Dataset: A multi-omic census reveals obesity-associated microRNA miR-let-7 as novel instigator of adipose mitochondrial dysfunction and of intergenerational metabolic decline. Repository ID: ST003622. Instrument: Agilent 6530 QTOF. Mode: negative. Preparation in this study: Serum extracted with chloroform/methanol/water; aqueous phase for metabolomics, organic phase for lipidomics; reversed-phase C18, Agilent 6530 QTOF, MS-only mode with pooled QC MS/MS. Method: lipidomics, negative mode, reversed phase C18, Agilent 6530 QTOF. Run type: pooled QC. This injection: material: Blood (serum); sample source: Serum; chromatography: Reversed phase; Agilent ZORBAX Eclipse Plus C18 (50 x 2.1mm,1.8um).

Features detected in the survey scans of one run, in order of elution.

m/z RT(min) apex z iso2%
138.018 3.64 7.0e2 - -
180.972 3.64 3.9e2 - -
224.024 3.70 1.3e3 - -
402.999 3.70 5.7e2 - -
449.152 3.70 4.0e2 - -
677.433 3.70 1.4e3 - -
605.258 3.70 1.2e3 - -
381.237 3.70 9.2e2 - -
225.008 3.70 8.5e2 - -
311.168 3.70 5.6e2 - -
160.062 3.70 5.4e2 - -
310.177 3.70 4.9e2 - -
448.173 3.70 4.5e2 - -
441.001 3.70 4.1e2 - -
470.032 3.70 4.1e2 - -
687.262 3.70 1.2e3 - -
197.049 3.70 1.1e3 - -
501.241 3.70 9.5e2 - -
351.251 3.70 9.0e2 - -
121.032 3.70 8.6e2 - -
253.031 3.70 8.4e2 - -
769.261 3.70 7.1e2 - -
401.130 3.70 6.9e2 - -
364.253 3.70 6.2e2 - -
433.251 3.70 4.8e2 - -
321.207 3.70 4.0e2 - -
333.280 3.74 1.3e3 - -
612.463 3.74 1.2e3 - -
291.199 3.74 1.1e3 - -
358.996 3.74 8.0e2 - -
775.282 3.74 7.1e2 - -
219.005 3.74 6.0e2 - -
195.992 3.74 4.2e2 - -
500.183 3.74 4.1e2 - -
291.008 3.79 1.4e3 - -
1034.338 3.79 8.3e2 - -
855.506 3.79 7.7e2 1 -
179.060 3.79 6.2e2 - -
956.980 3.79 6.1e2 - -
320.996 3.79 5.1e2 - -
